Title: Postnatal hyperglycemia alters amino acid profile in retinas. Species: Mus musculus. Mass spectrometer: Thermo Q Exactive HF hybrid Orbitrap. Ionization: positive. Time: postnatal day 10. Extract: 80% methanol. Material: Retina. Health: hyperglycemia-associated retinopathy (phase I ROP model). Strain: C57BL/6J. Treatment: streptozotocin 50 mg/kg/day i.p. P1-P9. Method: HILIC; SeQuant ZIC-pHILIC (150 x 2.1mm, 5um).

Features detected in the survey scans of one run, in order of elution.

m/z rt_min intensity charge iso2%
187.1719 2.86 2.9e5 - -
255.1587 2.86 2.5e5 - -
225.2578 2.86 2.0e5 - -
224.1854 2.86 1.9e5 - -
482.3240 2.86 1.9e5 1 -
502.2925 2.86 1.7e5 - -
192.1381 2.86 1.4e5 - -
147.0586 2.86 1.2e5 - -
522.3553 2.86 1.2e5 - -
304.1806 2.86 1.1e5 - -
626.2692 2.86 1.0e5 - -
360.9910 2.86 9.6e4 - -
370.2584 2.86 9.2e4 - -
273.1739 2.86 9.1e4 - -
233.1167 2.86 8.9e4 - -
223.1329 2.86 7.7e4 - -
257.1313 2.86 7.6e4 - -
172.1695 2.86 6.9e4 - -
286.1798 2.86 6.2e4 - -
353.4257 2.86 6.1e4 - -
272.1852 2.86 5.9e4 - -
193.1221 2.86 4.9e4 - -
272.1309 2.89 4.1e5 1 -
624.2724 2.89 2.8e5 - -
449.3849 2.89 2.6e5 - -
207.1587 2.89 2.3e5 - -
251.1272 2.89 2.2e5 - -
188.1234 2.89 1.9e5 - -
335.2115 2.89 1.7e5 - -
369.3514 2.89 1.7e5 1 -
477.1778 2.89 1.6e5 - -
245.1313 2.89 1.3e5 - -
212.1213 2.89 1.2e5 - -
441.0816 2.89 1.0e5 - -
219.1380 2.89 1.0e5 - -
236.1279 2.89 9.9e4 - -
341.2003 2.89 9.7e4 - -
266.2225 2.89 8.5e4 - -
232.1297 2.89 6.9e4 - -
544.3392 2.89 6.6e4 - -
267.1585 2.89 5.6e4 - -
100.5285 2.89 5.2e4 - -
133.8406 2.89 5.0e4 - -
83.0473 2.89 4.6e4 - -
397.0733 2.89 4.1e4 - -
332.0848 2.92 4.0e5 - -
163.1328 2.92 3.2e5 - -
361.9856 2.92 2.9e5 - -
519.1884 2.92 2.6e5 1 51
400.3419 2.92 2.5e5 1 -
202.1223 2.92 2.4e5 - -
439.0838 2.92 2.4e5 - -
462.2879 2.92 2.2e5 1 -
226.1933 2.92 1.8e5 - -
398.2748 2.92 1.8e5 - -
334.0830 2.92 1.6e5 - -
325.2228 2.92 1.5e5 - -
276.1382 2.92 1.5e5 - -
224.1278 2.92 1.4e5 - -
211.0964 2.92 1.3e5 - -
268.2114 2.92 1.1e5 - -
180.1593 2.92 1.0e5 - -
479.1755 2.92 9.9e4 - -
83.0858 2.92 9.6e4 - -
260.1312 2.92 7.8e4 - -
239.1640 2.92 7.7e4 - -
283.2124 2.92 7.5e4 - -
105.0485 2.92 6.8e4 - -
398.3263 2.92 6.1e4 - -
279.2488 2.92 6.0e4 - -
461.6120 2.92 5.8e4 - -
213.2172 2.94 3.7e5 - -
372.3105 2.94 3.0e5 - -
258.1157 2.94 2.9e5 - -
223.0967 2.94 2.2e5 - -
299.1896 2.94 1.9e5 - -
188.1256 2.94 1.8e5 - -
204.1051 2.94 1.7e5 - -
149.0597 2.94 1.4e5 - -
290.0743 2.94 1.3e5 - -
229.0114 2.94 9.9e4 - -
260.1855 2.94 8.6e4 - -
426.3577 2.94 8.5e4 - -
419.3155 2.94 7.0e4 - -
218.1540 2.94 6.5e4 - -
186.1489 2.94 6.1e4 - -
525.3747 2.94 6.1e4 - -
206.1172 2.94 6.1e4 - -
229.3873 2.94 6.0e4 - -
323.0547 2.94 5.9e4 - -
227.1641 2.94 5.8e4 - -
157.0769 2.94 5.6e4 - -
628.3149 2.94 5.5e4 - -
115.4032 2.94 4.7e4 - -
88.3552 2.94 4.1e4 - -
360.9776 2.97 2.2e5 - -
222.0861 2.97 1.8e5 - -
196.1444 2.97 1.8e5 - -
317.1889 2.97 1.7e5 - -
252.0663 2.97 1.2e5 - -
